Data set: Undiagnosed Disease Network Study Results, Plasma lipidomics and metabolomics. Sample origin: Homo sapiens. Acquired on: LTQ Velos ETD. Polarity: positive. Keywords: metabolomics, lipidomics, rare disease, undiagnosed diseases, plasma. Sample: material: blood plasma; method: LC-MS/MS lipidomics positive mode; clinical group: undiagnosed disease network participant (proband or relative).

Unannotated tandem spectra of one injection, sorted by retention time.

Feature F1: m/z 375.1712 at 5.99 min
[375.1724, 0.62] | [319.1095, 1.00] | [263.0470, 0.43]

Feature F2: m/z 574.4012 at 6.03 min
[557.3935, 0.33] | [556.4540, 1.00] | [555.3591, 0.60] | [537.4138, 0.26] | [487.2676, 0.32] | [460.3406, 0.19] | [459.3034, 0.17] | [455.4303, 0.17] | [447.3353, 0.16] | [431.1924, 0.13]

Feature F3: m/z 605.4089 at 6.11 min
[588.2890, 0.06] | [587.3854, 0.22] | [586.6660, 0.06] | [569.2767, 0.07] | [547.2537, 1.00] | [546.3412, 0.17] | [545.1005, 0.03] | [507.2200, 0.05] | [306.8484, 0.05] | [278.8409, 0.03]

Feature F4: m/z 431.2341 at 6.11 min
[413.3412, 0.60] | [403.3561, 0.13] | [387.2577, 0.08] | [375.1719, 1.00] | [371.1630, 0.11] | [328.8359, 0.08] | [319.1093, 0.49] | [210.9506, 0.06] | [208.9531, 0.14] | [98.9840, 0.56]

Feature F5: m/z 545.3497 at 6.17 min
[528.3881, 0.10] | [527.4346, 1.00] | [526.4360, 0.13] | [509.4518, 0.10] | [498.8778, 0.08] | [491.3720, 0.06] | [485.0833, 0.45] | [484.3534, 0.24] | [401.3532, 0.08] | [357.1719, 0.07]

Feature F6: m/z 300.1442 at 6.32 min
[284.3564, 0.12] | [282.2420, 1.00] | [257.2559, 0.12] | [254.8708, 0.09] | [252.1407, 0.09] | [240.2861, 0.26] | [236.0294, 0.09] | [207.2578, 0.16] | [167.9141, 0.10] | [126.1705, 0.17]

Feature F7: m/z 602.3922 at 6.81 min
[594.4914, 0.02] | [593.8431, 0.14] | [585.3439, 0.19] | [584.3969, 0.14] | [572.0179, 0.03] | [544.2780, 1.00] | [542.2594, 0.22] | [541.2872, 0.03] | [502.9928, 0.08] | [416.2454, 0.02]

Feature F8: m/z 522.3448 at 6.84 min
[522.3463, 0.19] | [504.3362, 0.10] | [458.4084, 0.03] | [457.4051, 0.02] | [186.0778, 0.26] | [185.0771, 0.39] | [184.0735, 1.00] | [105.1102, 0.14] | [104.1069, 0.41]

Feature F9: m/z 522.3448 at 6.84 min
[504.2447, 1.00] | [503.2852, 0.53] | [502.3901, 0.05] | [486.3141, 0.05] | [485.3116, 0.05] | [458.3687, 0.03] | [457.2767, 0.03] | [185.9677, 0.06] | [184.9760, 0.12] | [183.9628, 0.29]

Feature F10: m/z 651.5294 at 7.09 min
[634.5295, 0.41] | [633.4432, 1.00] | [619.5477, 0.13] | [615.4140, 0.12] | [595.2047, 0.25] | [593.3345, 0.57] | [590.2519, 0.12] | [566.2997, 0.31] | [553.4149, 0.18] | [520.3641, 0.33]

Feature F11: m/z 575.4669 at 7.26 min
[557.4480, 1.00] | [539.4052, 0.27] | [521.4163, 0.11] | [465.3593, 0.07] | [463.3078, 0.07] | [461.3590, 0.05] | [445.3165, 0.04] | [389.3412, 0.06] | [373.3358, 0.10] | [279.1970, 0.05]

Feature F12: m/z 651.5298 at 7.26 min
[595.2584, 0.48] | [539.1964, 0.13] | [433.1509, 0.02] | [377.0910, 0.05] | [219.1744, 1.00] | [184.0739, 0.05] | [163.1118, 0.21]

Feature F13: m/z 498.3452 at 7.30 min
[480.2917, 1.00] | [479.3300, 0.39] | [478.3107, 0.04] | [186.0183, 0.26] | [185.0202, 0.43] | [184.0148, 0.97]

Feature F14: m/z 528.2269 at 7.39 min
[528.2277, 0.15] | [469.2715, 0.07] | [387.2896, 0.06] | [184.0735, 0.04] | [96.0806, 1.00]

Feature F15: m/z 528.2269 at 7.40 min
[510.3335, 1.00] | [472.1452, 0.36] | [469.2537, 0.37] | [448.2063, 0.14] | [433.1002, 0.12] | [387.2712, 0.94] | [378.1722, 0.36] | [377.0683, 0.12] | [241.1783, 0.14] | [183.9952, 0.14]

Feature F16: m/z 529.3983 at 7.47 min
[512.3701, 0.86] | [511.3914, 0.35] | [185.0079, 0.21] | [184.0363, 1.00]

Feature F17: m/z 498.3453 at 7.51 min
[480.2097, 0.29] | [479.3121, 1.00] | [186.0332, 0.02] | [185.0171, 0.12] | [184.0284, 0.35] | [105.0949, 0.03] | [104.1007, 0.08]

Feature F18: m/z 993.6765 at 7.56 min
[498.3456, 0.46] | [497.3436, 0.69] | [496.3405, 0.46] | [480.3353, 0.07] | [479.3327, 0.11] | [478.3296, 0.08] | [185.0770, 0.20] | [184.0735, 1.00] | [105.1102, 0.11] | [104.1069, 0.63]

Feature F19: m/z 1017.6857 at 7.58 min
[522.3561, 0.07] | [496.3403, 0.26] | [478.3299, 0.04] | [184.0734, 1.00] | [124.9999, 0.03] | [104.1069, 0.15]

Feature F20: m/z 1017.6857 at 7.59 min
[958.6630, 0.02] | [679.4155, 0.05] | [625.3812, 0.30] | [536.3416, 0.05] | [522.2864, 0.99] | [510.4142, 0.08] | [504.3441, 0.13] | [496.3119, 1.00] | [478.2953, 0.16]

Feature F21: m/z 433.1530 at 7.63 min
[415.3171, 0.06] | [414.2966, 0.06] | [377.0387, 1.00] | [335.1288, 0.82] | [320.9827, 0.25] | [279.0712, 0.33] | [271.2110, 0.10] | [244.9158, 0.09] | [223.0256, 0.08] | [215.1068, 0.11]

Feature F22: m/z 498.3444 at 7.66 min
[480.2933, 1.00] | [479.3210, 0.50] | [478.3350, 0.04] | [186.0030, 0.06] | [185.0193, 0.10] | [184.0275, 0.27] | [105.0607, 0.03] | [104.0769, 0.07]

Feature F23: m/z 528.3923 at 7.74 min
[528.3883, 0.02] | [511.3882, 1.00] | [510.3993, 0.15] | [184.0631, 0.23]

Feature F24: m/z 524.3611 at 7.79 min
[506.3172, 1.00] | [505.3349, 0.41] | [504.3439, 0.04] | [186.0175, 0.06] | [185.0120, 0.11] | [184.0193, 0.28]

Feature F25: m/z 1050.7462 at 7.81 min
[529.3997, 0.51] | [522.3563, 0.52] | [511.3890, 0.09] | [504.3456, 0.09] | [258.1104, 0.03] | [184.0735, 1.00] | [125.0000, 0.03] | [104.1069, 0.57]

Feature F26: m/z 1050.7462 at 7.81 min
[632.3878, 0.23] | [625.3490, 0.25] | [543.2966, 0.06] | [536.2443, 0.06] | [529.2988, 0.94] | [528.5062, 0.05] | [523.2337, 0.02] | [522.2609, 1.00] | [511.2898, 0.17] | [504.2386, 0.18]

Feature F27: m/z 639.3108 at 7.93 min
[639.3127, 0.16] | [583.2491, 1.00] | [582.2465, 0.24] | [527.1870, 0.27] | [526.1842, 0.14] | [471.1241, 0.02] | [395.0918, 0.07] | [394.0902, 0.08] | [393.0872, 0.05] | [338.0275, 0.03]

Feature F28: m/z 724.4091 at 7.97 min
[707.4618, 0.25] | [706.2397, 0.21] | [675.4705, 0.14] | [665.4579, 0.12] | [663.4917, 0.10] | [647.5503, 0.11] | [638.2574, 1.00] | [637.4553, 0.46] | [585.9156, 0.22] | [525.3407, 0.10]

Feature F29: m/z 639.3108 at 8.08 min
[639.3128, 0.17] | [583.2488, 1.00] | [582.2457, 0.22] | [527.1864, 0.30] | [526.1840, 0.13] | [395.0915, 0.07] | [394.0898, 0.08] | [393.0859, 0.05] | [359.2173, 0.03] | [337.0245, 0.03]

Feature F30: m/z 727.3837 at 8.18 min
[727.3872, 0.26] | [670.3362, 0.24] | [669.3316, 1.00] | [614.2734, 0.09] | [613.2689, 0.43] | [557.2066, 0.06] | [369.1827, 0.13]

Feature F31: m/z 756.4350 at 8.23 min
[756.4380, 0.17] | [671.3801, 0.06] | [669.3321, 1.00] | [613.2685, 0.41] | [571.8682, 0.03] | [557.2026, 0.06] | [369.1829, 0.12] | [240.8950, 0.03] | [212.9913, 0.03] | [150.9552, 0.03]

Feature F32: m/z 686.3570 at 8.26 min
[629.4930, 0.27] | [476.8071, 0.30] | [401.2078, 0.49] | [386.2079, 1.00] | [347.2077, 0.34] | [252.1820, 0.28] | [230.9504, 0.31] | [210.9426, 0.31] | [196.8331, 0.32] | [189.8712, 0.32]

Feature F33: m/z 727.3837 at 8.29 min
[669.3307, 1.00] | [625.1539, 0.06] | [613.2687, 0.74] | [590.5699, 0.06] | [576.5721, 0.06] | [557.2067, 0.13] | [479.9371, 0.06] | [369.1844, 0.21] | [224.2151, 0.06] | [217.0021, 0.06]

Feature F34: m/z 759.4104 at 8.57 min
[701.3591, 0.41] | [661.4390, 0.04] | [645.2935, 0.02] | [639.4619, 0.02] | [401.2091, 1.00] | [371.1984, 0.05] | [301.1562, 0.02] | [245.0943, 0.10] | [241.0624, 0.07] | [184.0736, 0.08]

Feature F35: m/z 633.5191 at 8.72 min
[615.4293, 0.21] | [548.3599, 0.06] | [489.2862, 0.09] | [373.2256, 0.12] | [371.2079, 0.06] | [355.2157, 1.00] | [353.2000, 0.88] | [351.1863, 0.05] | [335.1916, 0.09] | [241.0749, 0.05]

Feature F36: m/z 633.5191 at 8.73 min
[615.3784, 0.58] | [597.5208, 0.08] | [575.5109, 0.10] | [573.4106, 0.50] | [548.2233, 0.50] | [546.4604, 0.09] | [491.1838, 0.10] | [355.2511, 0.95] | [353.2406, 1.00] | [351.1320, 0.12]

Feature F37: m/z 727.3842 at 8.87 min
[709.5990, 0.42] | [683.2451, 0.15] | [669.4122, 1.00] | [668.5523, 0.14] | [667.4162, 0.16] | [652.2629, 0.12] | [642.3943, 0.36] | [629.1053, 0.27] | [623.9218, 0.19] | [470.9113, 0.13]

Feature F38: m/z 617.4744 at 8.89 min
[617.4760, 1.00] | [600.4394, 0.02] | [599.4368, 0.13] | [598.5244, 0.03] | [339.2471, 0.46] | [338.3462, 0.03] | [337.2240, 0.85] | [336.2224, 0.02] | [335.1711, 0.04] | [319.1888, 0.03]

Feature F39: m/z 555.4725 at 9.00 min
[538.3747, 0.65] | [537.4299, 0.83] | [385.1792, 0.29] | [341.8044, 0.23] | [319.1946, 0.70] | [317.1782, 1.00] | [277.1497, 0.35] | [275.1326, 0.74] | [235.1301, 0.26] | [185.0927, 0.21]

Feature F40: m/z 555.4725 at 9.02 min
[546.9203, 0.15] | [538.3930, 0.59] | [537.3070, 1.00] | [519.2645, 0.34] | [509.1101, 0.07] | [497.2126, 0.23] | [495.2209, 0.16] | [319.1262, 0.15] | [317.1727, 0.08] | [310.9644, 0.09]

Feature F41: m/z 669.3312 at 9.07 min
[613.2683, 0.96] | [557.2064, 0.54] | [501.1446, 0.04] | [369.1825, 1.00] | [339.1722, 0.04] | [313.1197, 0.28] | [283.1089, 0.11] | [245.0935, 0.08] | [195.0420, 0.06] | [181.0261, 0.19]

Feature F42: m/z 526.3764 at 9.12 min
[508.3495, 1.00] | [507.3706, 0.88] | [506.4268, 0.05] | [186.0609, 0.05] | [185.0453, 0.13] | [184.0309, 0.31]

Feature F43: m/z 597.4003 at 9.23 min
[579.4397, 0.04] | [219.1744, 1.00] | [163.1124, 0.02]

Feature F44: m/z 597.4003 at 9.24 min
[580.3176, 0.10] | [579.4820, 0.17] | [578.5502, 0.02] | [524.1323, 0.05] | [319.2190, 0.04] | [219.1252, 1.00] | [203.1832, 0.02]

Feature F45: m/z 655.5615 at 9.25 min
[638.5439, 0.20] | [637.5954, 0.21] | [597.3876, 0.07] | [524.4227, 1.00] | [462.2207, 0.07] | [444.3549, 0.36] | [426.3731, 0.06] | [377.2204, 0.10] | [375.3249, 0.13] | [373.2325, 0.08]

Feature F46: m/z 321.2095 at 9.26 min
[304.2205, 0.09] | [303.1936, 1.00] | [302.1441, 0.07] | [292.1417, 0.11] | [263.1878, 0.14] | [259.2555, 0.09] | [251.2199, 0.10] | [195.0901, 0.15] | [148.9416, 0.08] | [127.0611, 0.07]

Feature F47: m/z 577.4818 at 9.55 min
[577.4788, 0.73] | [559.4715, 1.00] | [541.4614, 0.44] | [523.4501, 0.18] | [391.3573, 0.27] | [125.0962, 0.19] | [123.1170, 0.19] | [109.1012, 0.19] | [97.1011, 0.19] | [95.0853, 0.19]

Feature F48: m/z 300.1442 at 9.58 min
[283.3152, 1.00] | [281.1152, 0.20] | [264.2701, 0.26] | [258.2892, 0.40] | [240.1057, 0.21] | [211.0332, 0.18] | [168.1649, 0.31] | [149.0150, 0.22] | [100.0759, 0.18] | [64.9805, 0.20]

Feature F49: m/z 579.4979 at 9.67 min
[571.0575, 0.05] | [562.2558, 0.03] | [561.4634, 1.00] | [560.5543, 0.08] | [543.4346, 0.11] | [525.4423, 0.03] | [391.3127, 0.18] | [377.3335, 0.05] | [301.0859, 0.08] | [170.9881, 0.05]

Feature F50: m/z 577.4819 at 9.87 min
[577.4775, 0.67] | [559.4714, 1.00] | [541.4612, 0.44] | [523.4506, 0.19] | [405.3726, 0.16] | [279.2317, 0.21] | [125.0962, 0.18] | [109.1012, 0.19] | [97.1010, 0.16] | [95.0854, 0.21]

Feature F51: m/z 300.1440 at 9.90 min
[283.2210, 1.00] | [282.2394, 0.24] | [264.3278, 0.35] | [254.2454, 0.18] | [240.0877, 0.22] | [239.2745, 0.23] | [199.1123, 0.29] | [169.0606, 0.22] | [124.1417, 0.11] | [114.1160, 0.10]

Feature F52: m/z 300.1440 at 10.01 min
[283.8767, 0.14] | [283.2203, 0.77] | [282.3413, 1.00] | [264.3320, 0.08] | [254.1689, 0.18] | [239.7282, 0.15] | [226.1277, 0.07] | [216.0280, 0.12] | [168.1895, 0.09] | [139.1448, 0.16]

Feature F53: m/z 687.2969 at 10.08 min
[687.2979, 0.25] | [631.2352, 1.00] | [575.1729, 0.72] | [519.1104, 0.13] | [387.1491, 0.61] | [331.0864, 0.21] | [239.0471, 0.02] | [198.9926, 0.17]

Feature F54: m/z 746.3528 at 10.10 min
[688.3073, 0.15] | [686.4358, 0.07] | [644.6556, 0.07] | [632.2328, 0.08] | [631.2319, 0.06] | [227.2000, 0.14] | [185.0786, 0.07] | [184.0735, 1.00] | [177.1124, 0.11] | [133.0861, 0.42]

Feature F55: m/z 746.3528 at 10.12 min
[729.4677, 1.00] | [728.5355, 0.93] | [710.5987, 0.08] | [688.2953, 0.48] | [687.2589, 0.18] | [686.5072, 0.20] | [685.8248, 0.17] | [661.1889, 0.32] | [547.2648, 0.31] | [184.0405, 0.26]

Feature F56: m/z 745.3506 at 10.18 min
[728.6213, 0.53] | [727.3877, 1.00] | [687.2797, 0.31] | [686.6138, 0.10] | [685.4011, 0.17] | [684.3260, 0.06] | [660.3463, 0.18] | [647.3245, 0.06] | [503.3483, 0.07] | [183.9790, 0.33]

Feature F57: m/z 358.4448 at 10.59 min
[341.2298, 0.57] | [340.2078, 1.00] | [322.1232, 0.18] | [316.8829, 0.15] | [313.3633, 0.25] | [312.2042, 0.14] | [297.3027, 0.48] | [269.1107, 0.27] | [248.2305, 0.18] | [240.1760, 0.12]

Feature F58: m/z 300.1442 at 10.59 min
[283.1906, 0.63] | [282.1789, 1.00] | [263.2868, 0.37] | [255.2601, 0.23] | [244.1433, 0.24] | [243.2556, 0.39] | [240.1859, 0.98] | [231.2466, 0.43] | [230.2315, 0.23] | [183.0766, 0.33]

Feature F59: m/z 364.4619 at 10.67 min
[347.2525, 1.00] | [346.0826, 0.69] | [320.1815, 0.29] | [318.3687, 0.10] | [307.0808, 0.14] | [304.0677, 0.13] | [300.8069, 0.11] | [284.8130, 0.12] | [255.2191, 0.11] | [165.0894, 0.12]

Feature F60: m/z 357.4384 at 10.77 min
[357.4394, 1.00] | [357.3484, 0.01] | [357.3098, 0.01] | [357.1473, 0.36] | [356.4332, 0.13] | [356.3511, 0.02]

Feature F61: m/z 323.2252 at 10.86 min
[306.1261, 0.17] | [305.2902, 1.00] | [287.3002, 0.23] | [277.2376, 0.23] | [265.2276, 0.13] | [263.2191, 0.26] | [249.2274, 0.12] | [235.2104, 0.16] | [137.0366, 0.15] | [108.9763, 0.13]

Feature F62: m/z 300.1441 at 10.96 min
[283.1447, 0.99] | [282.0915, 1.00] | [264.2456, 0.13] | [258.0825, 0.10] | [241.0262, 0.22] | [240.1054, 0.25] | [206.9831, 0.32] | [199.0622, 0.30] | [179.9434, 0.10] | [168.0641, 0.10]

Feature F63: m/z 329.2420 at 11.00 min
[329.2428, 1.00] | [284.2675, 0.01] | [283.2635, 0.03] | [268.2636, 0.15] | [255.1212, 0.01] | [226.8862, 0.07] | [216.0737, 0.03] | [215.0710, 0.02] | [137.0239, 0.01] | [98.9840, 0.01]

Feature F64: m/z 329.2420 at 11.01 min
[312.3274, 0.12] | [311.2474, 0.25] | [269.1171, 0.04] | [268.2637, 1.00] | [255.0512, 0.13] | [253.0498, 0.13] | [251.0418, 0.04] | [197.0953, 0.06] | [185.8016, 0.04] | [183.0520, 0.05]

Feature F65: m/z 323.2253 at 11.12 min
[323.2259, 1.00] | [298.8976, 0.01] | [280.8869, 0.02]

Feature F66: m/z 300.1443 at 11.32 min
[283.1889, 1.00] | [282.0680, 0.23] | [272.3252, 0.08] | [258.0801, 0.18] | [246.1425, 0.11] | [241.2273, 0.08] | [222.1429, 0.08] | [171.1140, 0.08] | [165.0546, 0.14] | [114.0676, 0.08]

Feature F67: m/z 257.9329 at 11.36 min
[241.1587, 0.95] | [240.0837, 0.58] | [239.1957, 1.00] | [229.0540, 0.20] | [215.1064, 0.30] | [201.1713, 0.19] | [197.1711, 0.41] | [183.1541, 0.31] | [173.8182, 0.22] | [103.0159, 0.23]

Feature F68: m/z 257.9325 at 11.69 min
[241.1108, 0.62] | [240.1194, 1.00] | [239.1437, 0.24] | [238.2298, 0.15] | [222.1588, 0.22] | [217.1164, 0.15] | [214.9780, 0.20] | [201.1813, 0.15] | [183.1341, 0.15] | [181.0860, 0.20]

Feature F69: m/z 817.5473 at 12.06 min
[800.5125, 0.07] | [688.2497, 0.11] | [632.1653, 0.84] | [630.8372, 0.03] | [576.1307, 1.00] | [219.0527, 0.08]

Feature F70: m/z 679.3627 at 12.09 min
[679.3572, 0.56] | [663.2959, 0.15] | [662.4478, 0.85] | [661.5223, 1.00] | [621.2828, 0.29] | [619.4830, 0.24] | [581.3962, 0.18] | [558.2219, 0.19] | [469.2814, 0.19] | [425.2350, 0.20]

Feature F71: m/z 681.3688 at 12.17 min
[673.0250, 0.06] | [663.5123, 0.07] | [639.2524, 0.04] | [622.3007, 1.00] | [621.3076, 0.19] | [618.2495, 0.04] | [519.4453, 0.04] | [518.6025, 0.06] | [501.5810, 0.07] | [356.0099, 0.04]

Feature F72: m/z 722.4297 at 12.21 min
[705.4001, 1.00] | [704.4093, 0.27] | [676.2006, 0.08] | [661.2978, 0.11] | [659.1854, 0.37] | [637.9058, 0.11] | [621.2861, 0.33] | [581.3121, 0.10] | [471.1137, 0.09] | [309.2701, 0.11]

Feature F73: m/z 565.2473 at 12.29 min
[509.0694, 1.00] | [453.0638, 0.07] | [335.0972, 0.16] | [279.0106, 0.06] | [271.0903, 0.11] | [241.1776, 0.03] | [215.1478, 0.05]

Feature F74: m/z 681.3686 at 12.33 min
[664.3852, 0.18] | [663.4356, 0.23] | [622.2798, 0.65] | [621.3632, 0.26] | [618.4868, 0.17] | [596.2609, 0.18] | [518.4013, 0.37] | [501.4162, 0.33] | [500.4911, 1.00] | [262.1752, 0.89]

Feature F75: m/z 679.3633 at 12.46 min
[671.1638, 0.14] | [662.5172, 1.00] | [661.6063, 0.39] | [644.7166, 0.11] | [621.3403, 0.22] | [619.4815, 0.43] | [594.3493, 0.23] | [395.8701, 0.12] | [268.9875, 0.18] | [255.0650, 0.11]

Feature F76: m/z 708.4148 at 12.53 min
[691.4366, 0.79] | [690.5479, 0.36] | [689.5775, 0.27] | [663.5187, 0.40] | [649.3670, 0.43] | [648.0972, 0.24] | [624.1112, 0.41] | [623.2686, 0.85] | [622.6069, 0.30] | [621.2046, 1.00]

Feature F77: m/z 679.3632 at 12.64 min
[662.4434, 1.00] | [661.5700, 0.49] | [623.6223, 0.08] | [621.3032, 0.23] | [620.5137, 0.10] | [619.4228, 0.24] | [593.9360, 0.10] | [556.1664, 0.09] | [374.6515, 0.08] | [292.1287, 0.08]

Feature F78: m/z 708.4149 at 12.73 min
[691.4857, 1.00] | [690.5441, 0.59] | [663.5238, 0.32] | [650.3536, 0.25] | [649.1479, 0.27] | [648.3469, 0.36] | [644.9493, 0.28] | [623.2593, 0.71] | [622.6275, 0.27] | [621.3333, 0.71]

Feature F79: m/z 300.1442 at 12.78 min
[283.1529, 0.81] | [282.2326, 1.00] | [265.2132, 0.12] | [257.9880, 0.11] | [253.0952, 0.05] | [241.0212, 0.15] | [200.1954, 0.07] | [178.1306, 0.13] | [156.1854, 0.07] | [130.0040, 0.05]

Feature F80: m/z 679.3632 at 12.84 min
[662.5089, 1.00] | [661.4294, 0.49] | [660.7604, 0.17] | [633.5982, 0.06] | [623.3828, 0.07] | [621.5473, 0.17] | [620.8450, 0.09] | [619.3865, 0.19] | [594.2599, 0.12] | [536.2661, 0.06]

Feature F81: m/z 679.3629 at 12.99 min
[662.4692, 1.00] | [661.5215, 0.39] | [660.8468, 0.28] | [644.3672, 0.08] | [621.3787, 0.18] | [619.4520, 0.19] | [618.7161, 0.16] | [595.0405, 0.09] | [593.9418, 0.20] | [401.0095, 0.09]

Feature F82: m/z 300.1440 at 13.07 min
[285.1918, 0.06] | [283.2137, 1.00] | [282.3092, 0.49] | [272.2969, 0.19] | [268.1404, 0.10] | [249.2163, 0.06] | [243.9080, 0.11] | [242.2379, 0.11] | [226.1136, 0.11] | [168.0917, 0.21]

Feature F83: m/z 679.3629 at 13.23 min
[662.4343, 1.00] | [661.3197, 0.60] | [643.4159, 0.09] | [623.4182, 0.06] | [621.4902, 0.15] | [620.7700, 0.12] | [619.4821, 0.10] | [618.7669, 0.10] | [594.2361, 0.19] | [581.1246, 0.09]

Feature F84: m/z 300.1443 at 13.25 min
[283.1432, 1.00] | [282.2500, 0.33] | [265.0229, 0.08] | [259.0810, 0.18] | [258.1247, 0.10] | [241.1249, 0.17] | [198.0458, 0.14] | [168.0566, 0.15] | [165.0372, 0.14] | [153.8791, 0.10]

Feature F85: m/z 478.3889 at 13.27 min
[469.7461, 0.19] | [461.3471, 0.70] | [460.3635, 1.00] | [443.3228, 0.18] | [420.1733, 0.22] | [419.2009, 0.24] | [418.4223, 0.28] | [393.0965, 0.21] | [391.1986, 0.37] | [349.1772, 0.20]

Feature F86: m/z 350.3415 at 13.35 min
[350.3460, 0.30] | [332.3594, 0.09] | [218.1331, 0.92] | [210.2238, 0.03] | [171.0625, 1.00] | [154.1489, 0.03] | [144.1020, 0.05] | [143.1219, 0.05] | [115.0646, 0.04] | [86.0631, 0.15]

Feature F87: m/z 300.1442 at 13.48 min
[282.2350, 1.00] | [264.1883, 0.09] | [258.2559, 0.17] | [255.0468, 0.07] | [243.1066, 0.11] | [240.2254, 0.13] | [239.1826, 0.07] | [226.0334, 0.06] | [224.2457, 0.06] | [141.1458, 0.13]

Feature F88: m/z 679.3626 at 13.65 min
[662.4280, 1.00] | [661.3817, 0.72] | [659.1875, 0.09] | [623.3228, 0.10] | [621.3472, 0.09] | [619.4296, 0.22] | [594.3419, 0.09] | [549.4543, 0.06] | [363.2067, 0.07] | [309.1500, 0.09]

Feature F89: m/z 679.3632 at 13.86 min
[662.3954, 1.00] | [661.4183, 0.65] | [660.3641, 0.12] | [644.3877, 0.07] | [623.2750, 0.15] | [621.2054, 0.12] | [619.4744, 0.08] | [594.3764, 0.13] | [543.4008, 0.12] | [353.2463, 0.09]

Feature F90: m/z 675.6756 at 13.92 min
[186.0778, 0.12] | [185.0771, 0.29] | [184.0736, 1.00] | [125.0000, 0.03]

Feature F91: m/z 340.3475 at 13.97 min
[323.3540, 1.00] | [305.3630, 0.48] | [256.2788, 0.02] | [227.2602, 0.02]

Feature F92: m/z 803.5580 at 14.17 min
[786.4156, 0.27] | [785.7283, 0.11] | [730.3364, 0.08] | [729.3450, 0.04] | [413.1843, 0.05] | [221.1147, 0.18] | [220.1090, 0.75] | [219.0813, 1.00] | [204.0676, 0.05] | [203.1165, 0.07]

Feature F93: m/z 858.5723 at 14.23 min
[840.4850, 0.86] | [839.3340, 0.40] | [822.5058, 0.38] | [813.8690, 0.29] | [799.4630, 0.51] | [798.4678, 0.33] | [774.0966, 0.34] | [773.0303, 0.43] | [673.5078, 1.00] | [640.3107, 0.90]

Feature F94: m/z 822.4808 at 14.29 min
[822.4866, 1.00] | [766.4401, 0.31] | [688.0388, 0.02] | [662.9801, 0.01] | [604.3344, 0.06] | [548.2734, 0.09] | [386.1748, 0.03] | [330.1070, 0.05] | [219.1739, 0.02] | [184.0736, 0.13]

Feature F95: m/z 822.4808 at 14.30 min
[804.3897, 0.26] | [778.2667, 0.05] | [766.3750, 1.00] | [763.4280, 0.21] | [762.7063, 0.07] | [755.8181, 0.06] | [737.3009, 0.16] | [604.2536, 0.48] | [548.1186, 0.07] | [386.1834, 0.08]

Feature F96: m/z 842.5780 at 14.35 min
[824.5718, 0.35] | [806.7065, 0.12] | [806.0300, 0.16] | [784.2996, 0.10] | [783.3716, 0.16] | [778.8444, 0.10] | [767.1146, 0.12] | [757.4891, 1.00] | [750.7047, 0.13] | [663.4335, 0.11]

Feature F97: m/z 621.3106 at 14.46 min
[621.3039, 1.00] | [565.2480, 0.12] | [509.1861, 0.94] | [453.1234, 0.40] | [433.1547, 0.30] | [335.1777, 0.33] | [279.1148, 0.48] | [271.2062, 0.51] | [223.0524, 0.32] | [215.1435, 0.27]

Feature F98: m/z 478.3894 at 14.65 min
[461.2561, 0.51] | [460.2565, 1.00] | [446.3845, 0.35] | [420.3793, 0.11] | [419.2169, 0.23] | [418.4188, 0.24] | [404.2922, 0.14] | [392.9917, 0.11] | [391.2371, 0.25] | [168.0088, 0.11]

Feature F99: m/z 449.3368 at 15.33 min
[440.2195, 0.19] | [432.2585, 0.17] | [431.3655, 1.00] | [430.2589, 0.10] | [403.3507, 0.10] | [391.3316, 0.19] | [389.0705, 0.21] | [363.9152, 0.23] | [142.0833, 0.11] | [141.0517, 0.17]

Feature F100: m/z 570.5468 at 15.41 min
[553.3323, 0.13] | [496.4280, 0.12] | [371.1335, 0.07] | [328.2270, 0.13] | [272.2065, 1.00] | [271.2266, 0.07] | [254.1735, 0.21] | [225.0954, 0.45] | [149.0225, 0.06] | [134.9728, 0.07]

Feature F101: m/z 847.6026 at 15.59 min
[847.6004, 1.00] | [830.6732, 0.37] | [829.7740, 1.00] | [806.0942, 0.34] | [790.3027, 0.39] | [788.6211, 0.64] | [762.8824, 0.38] | [762.1832, 0.79] | [746.5192, 0.57] | [587.5004, 0.38]

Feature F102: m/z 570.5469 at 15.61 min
[553.4276, 0.08] | [496.5023, 0.17] | [328.3362, 0.10] | [272.2592, 1.00] | [254.2360, 0.23] | [225.1469, 0.43] | [207.2327, 0.07] | [135.0672, 0.11] | [123.0766, 0.07] | [121.0194, 0.06]

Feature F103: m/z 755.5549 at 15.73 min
[571.5514, 0.28] | [186.0779, 0.08] | [185.0771, 0.22] | [184.0735, 1.00] | [124.9998, 0.03]

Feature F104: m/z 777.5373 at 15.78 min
[690.5056, 0.02] | [594.4572, 0.03] | [593.4537, 0.02] | [592.5294, 0.12] | [570.5476, 0.33] | [207.9983, 1.00] | [184.0736, 0.08] | [146.9819, 0.04] | [120.9662, 0.13] | [110.0212, 0.03]

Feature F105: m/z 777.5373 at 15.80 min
[759.5435, 0.07] | [718.3975, 0.53] | [717.3986, 0.28] | [690.3994, 0.97] | [679.4976, 0.36] | [594.4054, 0.08] | [593.4075, 0.06] | [592.4434, 0.36] | [570.4383, 1.00] | [207.8522, 0.98]

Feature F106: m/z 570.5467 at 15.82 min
[514.3868, 0.07] | [496.5032, 0.13] | [478.3949, 0.07] | [328.2870, 0.14] | [272.2889, 1.00] | [271.3061, 0.08] | [254.2650, 0.22] | [225.1354, 0.49] | [149.0013, 0.06] | [134.9956, 0.10]

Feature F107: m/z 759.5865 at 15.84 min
[470.9245, 0.07] | [451.5173, 0.07] | [360.0310, 0.08] | [299.0640, 0.09] | [282.0450, 0.07] | [281.0518, 0.15] | [263.9675, 0.08] | [232.8387, 0.08] | [185.0769, 0.12] | [184.0735, 1.00]

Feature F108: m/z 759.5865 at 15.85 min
[742.6616, 0.46] | [741.5923, 1.00] | [700.4852, 0.47] | [699.4395, 0.42] | [574.6028, 0.55] | [572.5482, 0.45] | [504.2031, 0.72] | [503.1475, 0.75] | [280.9979, 0.51] | [184.0153, 0.64]

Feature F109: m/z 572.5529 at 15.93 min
[497.4845, 0.22] | [329.3445, 0.18] | [328.2979, 0.11] | [273.2508, 1.00] | [272.2354, 0.99] | [255.2679, 0.22] | [254.2552, 0.22] | [226.1570, 0.44] | [225.1647, 0.50] | [135.0530, 0.12]

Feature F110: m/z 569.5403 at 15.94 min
[554.3749, 0.07] | [496.5282, 0.14] | [330.2629, 0.13] | [328.2888, 0.19] | [272.7948, 0.05] | [272.1864, 1.00] | [254.2541, 0.30] | [225.0992, 0.31] | [149.0957, 0.06] | [135.0573, 0.21]

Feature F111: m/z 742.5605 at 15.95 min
[725.4714, 0.17] | [724.5048, 0.34] | [707.5035, 0.13] | [698.6012, 0.41] | [697.4767, 0.66] | [684.4664, 0.23] | [683.5341, 0.14] | [570.4778, 1.00] | [346.3301, 0.15] | [184.0228, 0.32]

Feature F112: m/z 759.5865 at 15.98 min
[742.4697, 0.93] | [741.7156, 0.47] | [701.4472, 0.98] | [700.4625, 0.82] | [638.3651, 0.36] | [618.8745, 1.00] | [503.2236, 0.49] | [492.4384, 0.39] | [430.0446, 0.50] | [184.0060, 0.69]

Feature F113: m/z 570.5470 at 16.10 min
[570.5497, 0.23] | [553.3692, 0.14] | [496.4704, 0.11] | [371.2844, 0.07] | [328.4037, 0.16] | [272.2766, 1.00] | [271.3166, 0.12] | [254.2689, 0.22] | [225.1671, 0.46] | [135.0105, 0.07]

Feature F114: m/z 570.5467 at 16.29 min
[553.4130, 0.24] | [552.4628, 0.11] | [496.5262, 0.12] | [478.4100, 0.12] | [371.1895, 0.17] | [328.3329, 0.13] | [272.2821, 1.00] | [254.2771, 0.26] | [225.1555, 0.50] | [135.1018, 0.11]

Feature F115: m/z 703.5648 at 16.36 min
[685.5774, 0.12] | [684.5947, 0.06] | [186.0184, 0.11] | [185.0210, 0.30] | [184.0397, 1.00]

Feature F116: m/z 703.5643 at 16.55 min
[685.5208, 0.13] | [684.5289, 0.02] | [185.9978, 0.13] | [184.9733, 0.32] | [183.9961, 1.00]

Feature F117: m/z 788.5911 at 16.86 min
[665.1048, 0.02] | [626.0142, 0.03] | [603.5350, 0.06] | [502.3336, 0.04] | [450.2983, 0.02] | [262.2516, 0.03] | [211.9572, 0.02] | [190.9558, 0.02] | [184.0734, 1.00] | [118.0549, 0.02]

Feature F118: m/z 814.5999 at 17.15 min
[756.5414, 0.09] | [629.5156, 1.00] | [628.5897, 0.25] | [627.5693, 0.13]
